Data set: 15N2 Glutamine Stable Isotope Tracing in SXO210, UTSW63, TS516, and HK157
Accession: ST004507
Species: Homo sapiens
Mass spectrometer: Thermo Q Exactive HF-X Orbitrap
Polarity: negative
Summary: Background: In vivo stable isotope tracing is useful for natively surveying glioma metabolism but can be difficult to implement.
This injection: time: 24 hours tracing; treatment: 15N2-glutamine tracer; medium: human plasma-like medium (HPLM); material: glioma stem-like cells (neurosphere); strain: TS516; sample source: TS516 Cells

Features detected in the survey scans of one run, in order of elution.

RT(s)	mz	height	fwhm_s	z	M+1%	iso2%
114	385.114	6.8e4	7	-	-	-
114	886.553	5.7e4	7	-	-	-
114	218.030	5.6e4	12	-	-	-
114	73.041	5.6e4	7	-	-	-
114	135.974	5.2e4	12	-	-	-
114	367.046	5.2e4	12	-	-	-
114	225.006	5.0e4	17	-	-	-
114	223.098	4.8e4	53	-	-	-
114	174.964	4.1e4	8	-	-	-
114	156.008	4.0e4	53	-	-	-
116	95.980	4.6e5	51	-	-	-
116	125.996	3.0e5	6	-	-	-
116	188.951	2.8e5	5	-	-	-
116	358.223	1.3e5	10	-	-	-
116	317.091	1.2e5	6	-	-	-
116	351.038	9.4e4	173	-	-	-
116	316.213	9.2e4	14	-	-	-
116	154.087	7.5e4	9	-	-	-
116	621.304	6.8e4	14	-	-	-
116	814.560	6.3e4	20	-	-	-
116	740.523	4.7e4	6	-	-	-
117	137.024	7.3e5	6	-	-	-
117	391.285	2.2e5	14	1	25	-
117	190.948	1.8e5	5	-	-	-
117	272.032	1.7e5	22	-	-	-
117	163.015	1.6e5	7	-	-	-
117	234.064	1.2e5	10	-	-	-
117	237.124	8.5e4	10	-	-	-
117	78.959	7.2e4	10	-	-	-
117	155.035	7.1e4	8	-	-	-
117	159.066	5.7e4	14	-	-	-
117	211.064	5.3e4	6	-	-	-
117	186.113	5.1e4	8	-	-	-
117	522.283	5.1e4	19	-	-	-
118	163.076	4.1e5	6	-	-	-
118	181.063	3.0e5	5	-	-	-
118	190.016	2.6e5	15	-	-	-
118	299.197	1.4e5	7	-	-	-
118	164.994	1.2e5	173	-	-	-
118	132.923	1.1e5	52	-	-	-
118	247.072	9.7e4	7	-	-	-
118	360.239	9.6e4	10	-	-	-
118	93.034	8.0e4	6	-	-	-
118	212.015	7.5e4	49	-	-	-
118	78.967	4.7e4	17	-	-	-
118	142.004	4.7e4	9	-	-	-
119	217.026	4.4e5	14	-	-	-
119	157.087	2.9e5	7	-	-	-
119	241.084	1.9e5	5	-	-	-
119	203.056	1.3e5	6	-	-	-
119	250.039	1.1e5	5	-	-	-
119	229.155	9.8e4	5	-	-	-
119	183.102	8.1e4	8	-	-	-
119	249.083	7.9e4	8	-	-	-
119	99.009	7.5e4	25	-	-	-
119	149.060	7.2e4	6	-	-	-
119	212.016	7.0e4	9	-	-	-
119	73.018	6.9e4	52	-	-	-
119	377.200	6.9e4	7	-	-	-
119	155.010	6.6e4	10	-	-	-
119	209.012	6.1e4	8	-	-	-
119	108.983	5.5e4	12	-	-	-
119	176.994	5.1e4	17	-	-	-
119	173.515	5.0e4	44	-	-	-
119	240.016	4.1e4	99	-	-	-
120	240.101	1.2e5	6	-	-	-
120	145.015	8.6e4	23	-	-	-
120	172.098	7.3e4	5	-	-	-
120	273.182	5.6e4	5	-	-	-
120	157.050	5.5e4	23	-	-	-
120	185.082	4.7e4	8	-	-	-
120	134.036	4.6e4	8	-	-	-
121	422.327	1.1e5	31	-	-	-
121	110.025	5.4e4	15	-	-	-
123	169.030	1.6e5	6	-	-	-
123	73.041	7.2e4	45	-	-	-
123	136.044	6.9e4	37	-	-	-
123	296.006	5.5e4	34	-	-	-
123	244.982	5.0e4	64	-	-	-
124	121.041	4.9e5	6	-	-	-
124	385.110	8.3e4	68	-	-	-
125	168.949	1.4e5	7	-	-	-
125	134.996	1.1e5	12	-	-	-
125	95.025	1.0e5	22	-	-	-
125	94.964	8.9e4	7	-	-	-
125	384.835	7.5e4	8	-	-	-
125	124.974	5.9e4	8	-	-	-
125	73.018	5.1e4	7	-	-	-
125	167.010	4.1e4	35	-	-	-
126	224.021	4.9e5	264	-	-	-
126	72.009	2.0e5	26	-	-	-
126	199.951	1.2e5	12	-	-	-
126	159.031	8.6e4	21	-	-	-
126	211.965	7.9e4	7	-	-	-
126	384.955	5.9e4	7	-	-	-
127	119.994	5.2e4	6	-	-	-
127	230.032	5.1e4	38	-	-	-
128	134.047	1.5e5	56	-	-	-
128	384.985	6.2e4	17	-	-	-
129	349.022	6.1e4	66	-	-	-
131	85.004	8.5e4	58	-	-	-
131	139.976	4.9e4	24	-	-	-
131	114.980	4.3e4	8	-	-	-
132	206.010	4.8e4	93	-	-	-
132	95.986	4.5e4	41	-	-	-
133	125.001	1.5e5	5	-	-	-
134	168.948	1.6e5	14	-	-	-
134	135.971	4.6e4	12	-	-	-
134	174.964	4.6e4	8	-	-	-
135	160.015	1.9e5	31	-	-	-
135	168.993	8.1e4	32	-	-	-
135	105.017	5.3e4	81	-	-	-
138	384.960	9.0e4	16	-	-	-
138	129.030	7.7e4	68	-	-	-
138	112.051	3.9e4	64	-	-	-
139	301.104	6.1e4	33	-	-	-
139	174.964	4.3e4	8	-	-	-
140	241.083	2.2e5	38	1	16	-
142	204.913	1.4e5	90	-	-	-
142	139.007	1.3e5	18	-	-	-
142	166.015	8.2e4	13	-	-	-
142	224.860	7.9e4	12	-	-	-
142	885.550	5.5e4	28	-	-	-
142	185.005	4.3e4	30	-	-	-
142	185.154	4.2e4	41	-	-	-
143	100.961	3.6e5	14	-	-	-
143	160.949	6.0e4	90	-	-	-
143	185.014	5.8e4	27	-	-	-
143	122.024	5.6e4	91	-	-	-
143	83.025	5.2e4	27	-	-	-
143	273.076	4.8e4	97	-	-	-
143	115.003	4.1e4	23	-	-	-
145	212.080	9.0e4	25	-	-	-
145	85.999	8.7e4	26	-	-	-
145	211.965	8.6e4	25	-	-	-
145	384.834	6.8e4	25	-	-	-
145	185.998	6.2e4	8	-	-	-
145	174.963	4.5e4	35	-	-	-
145	125.007	3.9e4	15	-	-	-
146	277.059	1.2e5	37	-	-	-
146	171.031	3.9e4	42	-	-	-
147	96.977	2.4e5	18	-	-	-
147	96.970	1.8e5	144	-	-	-
147	224.858	8.7e4	10	-	-	-
147	171.066	4.7e4	23	-	-	-
147	135.010	4.3e4	33	-	-	-
147	158.126	4.0e4	33	-	-	-
147	238.075	3.9e4	35	-	-	-
148	165.041	4.7e4	11	-	-	-
152	212.016	9.5e4	18	-	-	-
153	116.934	7.2e5	5	-	-	-
153	134.007	4.7e5	33	-	-	-
153	160.015	2.0e5	20	-	-	-
153	163.971	4.8e4	107	-	-	-
153	184.964	4.8e4	34	-	-	-
154	168.949	1.6e5	25	-	-	-
154	166.016	8.9e4	35	-	-	-
154	212.027	5.2e4	27	-	-	-
154	140.986	5.1e4	29	-	-	-
154	165.007	4.1e4	54	-	-	-
155	149.905	1.4e5	12	-	-	-
155	139.015	4.4e4	100	-	-	-
156	123.902	9.2e4	13	-	-	-
156	133.991	7.1e4	12	-	-	-
156	160.868	6.4e4	8	-	-	-
156	185.998	5.8e4	11	-	-	-
156	136.012	4.2e4	22	-	-	-
157	158.871	1.1e5	12	-	-	-
157	116.962	6.8e4	58	-	-	-
157	74.025	6.0e4	48	-	-	-
157	116.959	5.4e4	19	-	-	-
157	198.965	5.3e4	44	-	-	-
157	142.004	4.9e4	41	-	-	-
159	147.946	5.7e4	12	-	-	-
159	125.006	4.2e4	32	-	-	-
159	88.048	4.2e4	44	-	-	-
160	220.037	5.5e4	33	-	-	-
160	244.905	4.8e4	70	-	-	-
160	90.010	3.9e4	61	-	-	-
161	131.071	6.1e4	36	-	-	-
161	114.010	4.3e4	130	-	-	-
163	94.963	1.7e5	27	-	-	-
163	168.948	1.6e5	20	-	-	-
163	211.963	1.0e5	38	-	-	-
163	202.037	7.1e4	112	-	-	-
163	376.034	4.5e4	58	-	-	-
163	192.903	4.4e4	58	-	-	-
163	165.041	4.2e4	30	-	-	-
164	180.981	1.2e5	13	-	-	-
164	73.018	6.3e4	29	-	-	-
164	115.015	5.5e4	95	-	-	-
166	212.028	5.6e4	13	-	-	-
166	124.991	4.1e4	38	-	-	-
166	160.935	4.0e4	71	-	-	-
167	125.002	1.2e5	20	-	-	-
167	168.993	8.2e4	32	-	-	-
167	384.985	6.4e4	9	-	-	-
167	187.097	5.9e4	65	-	-	-
167	215.021	4.2e4	63	-	-	-
168	254.874	4.2e4	83	-	-	-
